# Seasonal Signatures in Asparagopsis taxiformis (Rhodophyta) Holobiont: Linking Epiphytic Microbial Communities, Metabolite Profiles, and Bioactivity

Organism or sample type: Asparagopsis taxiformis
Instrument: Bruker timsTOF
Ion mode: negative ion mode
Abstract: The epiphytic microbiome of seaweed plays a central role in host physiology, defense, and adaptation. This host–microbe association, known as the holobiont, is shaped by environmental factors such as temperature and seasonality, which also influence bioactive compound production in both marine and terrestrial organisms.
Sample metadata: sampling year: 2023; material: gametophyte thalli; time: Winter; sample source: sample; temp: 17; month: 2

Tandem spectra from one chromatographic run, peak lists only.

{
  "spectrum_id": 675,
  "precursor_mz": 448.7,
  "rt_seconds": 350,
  "peakList": [[126.9,100],[160.8,9],[158.8,6],[343.8,5],[371.8,5],[170.8,4]]
}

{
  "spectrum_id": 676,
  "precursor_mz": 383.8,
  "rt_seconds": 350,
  "peakList": [[383.8,100]]
}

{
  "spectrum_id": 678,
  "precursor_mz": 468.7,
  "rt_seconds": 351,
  "peakList": [[126.9,100],[468.7,36]]
}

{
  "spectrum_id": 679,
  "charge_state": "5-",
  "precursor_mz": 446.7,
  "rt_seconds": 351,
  "peakList": [[126.9,100],[370.7,8],[158.8,6],[446.9,6],[160.8,6],[370.8,4]]
}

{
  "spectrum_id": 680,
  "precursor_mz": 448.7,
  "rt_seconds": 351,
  "peakList": [[126.9,100],[160.8,7],[370.8,5],[371.8,4]]
}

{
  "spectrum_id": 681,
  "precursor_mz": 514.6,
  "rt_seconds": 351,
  "peakList": [[126.9,100],[371.8,7],[263.8,7],[416.7,7]]
}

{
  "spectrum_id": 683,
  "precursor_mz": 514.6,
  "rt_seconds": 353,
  "peakList": [[126.9,100],[308.8,6],[514.6,4]]
}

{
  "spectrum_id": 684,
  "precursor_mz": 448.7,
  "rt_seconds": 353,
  "peakList": [[126.9,100],[160.8,10]]
}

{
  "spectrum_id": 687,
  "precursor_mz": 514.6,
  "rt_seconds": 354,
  "peakList": [[126.9,100],[427.8,4]]
}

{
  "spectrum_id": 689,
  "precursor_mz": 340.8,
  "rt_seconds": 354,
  "peakList": [[154.9,100]]
}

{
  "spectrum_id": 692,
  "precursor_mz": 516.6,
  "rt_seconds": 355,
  "peakList": [[126.9,100],[264.8,5],[307.8,5],[229.9,5]]
}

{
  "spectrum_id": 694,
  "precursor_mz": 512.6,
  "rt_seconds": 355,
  "peakList": [[126.9,100]]
}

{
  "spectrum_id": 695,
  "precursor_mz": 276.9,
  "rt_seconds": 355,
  "peakList": [[126.9,100],[276.9,25]]
}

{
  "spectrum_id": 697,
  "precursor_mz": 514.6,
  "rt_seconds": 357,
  "peakList": [[126.9,100]]
}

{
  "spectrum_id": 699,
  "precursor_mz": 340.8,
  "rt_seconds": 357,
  "peakList": [[126.9,100]]
}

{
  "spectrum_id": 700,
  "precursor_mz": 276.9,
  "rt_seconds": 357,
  "peakList": [[126.9,100],[276.9,27]]
}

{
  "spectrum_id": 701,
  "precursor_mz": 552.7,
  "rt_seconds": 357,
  "peakList": [[126.9,100],[296.9,95],[312.9,72],[310.9,71],[233.0,60],[252.9,58],[224.9,53],[294.9,46],[297.9,45],[295.9,38],[222.9,38],[153.6,33],[313.9,32],[362.8,31],[268.9,29],[333.9,29],[296.9,26]]
}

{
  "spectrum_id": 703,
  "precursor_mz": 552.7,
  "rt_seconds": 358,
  "peakList": [[310.9,100],[312.9,74],[294.9,48],[126.9,44],[224.9,27],[252.9,26],[362.8,24],[250.9,22],[296.9,22],[359.0,18],[392.9,17],[233.0,17],[189.0,16],[217.0,16],[268.9,16],[284.9,15],[297.9,15],[250.8,14]]
}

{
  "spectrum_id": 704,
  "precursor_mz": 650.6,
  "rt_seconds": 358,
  "peakList": [[126.9,100],[488.8,31],[430.7,28],[490.8,25],[268.9,24],[487.8,24],[411.7,22],[302.9,21]]
}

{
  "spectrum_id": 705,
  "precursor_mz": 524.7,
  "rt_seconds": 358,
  "peakList": [[126.9,100],[357.3,41]]
}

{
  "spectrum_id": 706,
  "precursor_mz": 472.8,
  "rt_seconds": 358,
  "peakList": [[126.9,100]]
}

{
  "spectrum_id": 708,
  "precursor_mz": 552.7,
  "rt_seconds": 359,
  "peakList": [[312.9,100],[296.9,75],[310.9,54],[126.9,37],[294.9,36],[375.8,35],[250.9,30],[173.0,25],[336.8,23],[334.8,21],[266.9,20],[297.9,18],[362.8,18],[390.8,17]]
}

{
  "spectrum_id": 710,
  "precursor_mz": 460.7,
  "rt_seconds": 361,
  "peakList": [[126.9,100],[344.7,77]]
}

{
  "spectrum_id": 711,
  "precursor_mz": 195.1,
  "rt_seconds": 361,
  "peakList": [[195.1,100]]
}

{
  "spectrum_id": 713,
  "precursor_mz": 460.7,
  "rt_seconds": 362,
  "peakList": [[126.9,100],[240.9,43]]
}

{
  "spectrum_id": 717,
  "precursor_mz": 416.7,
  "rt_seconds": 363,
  "peakList": [[126.9,100]]
}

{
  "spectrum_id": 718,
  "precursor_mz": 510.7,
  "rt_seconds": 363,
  "peakList": [[126.9,100],[430.7,61],[126.9,36]]
}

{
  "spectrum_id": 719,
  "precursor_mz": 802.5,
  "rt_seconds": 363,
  "peakList": [[474.8,100],[476.8,51],[126.9,29],[472.8,12],[473.8,11],[475.8,10],[595.7,9]]
}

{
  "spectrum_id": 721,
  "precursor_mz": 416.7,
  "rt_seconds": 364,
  "peakList": [[126.9,100]]
}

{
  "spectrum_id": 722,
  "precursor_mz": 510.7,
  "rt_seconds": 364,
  "peakList": [[126.9,100],[430.7,63],[428.7,36],[243.2,29]]
}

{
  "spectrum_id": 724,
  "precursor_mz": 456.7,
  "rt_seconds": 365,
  "peakList": [[126.9,100],[351.0,40],[280.7,38]]
}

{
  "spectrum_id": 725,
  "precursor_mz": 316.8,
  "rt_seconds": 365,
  "peakList": [[316.7,100]]
}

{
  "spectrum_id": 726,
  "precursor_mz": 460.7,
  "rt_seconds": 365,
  "peakList": [[126.9,100]]
}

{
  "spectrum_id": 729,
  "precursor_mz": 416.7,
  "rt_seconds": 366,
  "peakList": [[126.9,100],[284.7,9],[286.7,7]]
}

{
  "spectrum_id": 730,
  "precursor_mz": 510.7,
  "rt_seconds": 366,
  "peakList": [[126.9,100],[430.7,60],[267.9,41],[348.8,39]]
}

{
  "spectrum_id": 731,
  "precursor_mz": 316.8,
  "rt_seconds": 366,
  "peakList": [[316.7,100],[126.9,81]]
}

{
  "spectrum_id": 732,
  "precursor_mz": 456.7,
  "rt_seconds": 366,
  "peakList": [[350.9,100],[126.9,96]]
}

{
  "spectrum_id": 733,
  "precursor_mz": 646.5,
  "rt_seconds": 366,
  "peakList": [[126.9,100],[250.8,58],[394.7,49],[330.8,35],[316.8,27],[332.8,25],[488.6,22],[486.7,17],[248.8,16],[252.7,16],[314.8,16],[314.8,15],[378.7,15],[172.8,14],[430.7,14]]
}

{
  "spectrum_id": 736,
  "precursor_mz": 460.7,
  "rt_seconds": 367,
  "peakList": [[400.9,100],[127.0,91],[126.9,82]]
}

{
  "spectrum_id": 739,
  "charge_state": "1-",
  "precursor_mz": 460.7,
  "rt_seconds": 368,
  "peakList": [[126.9,100]]
}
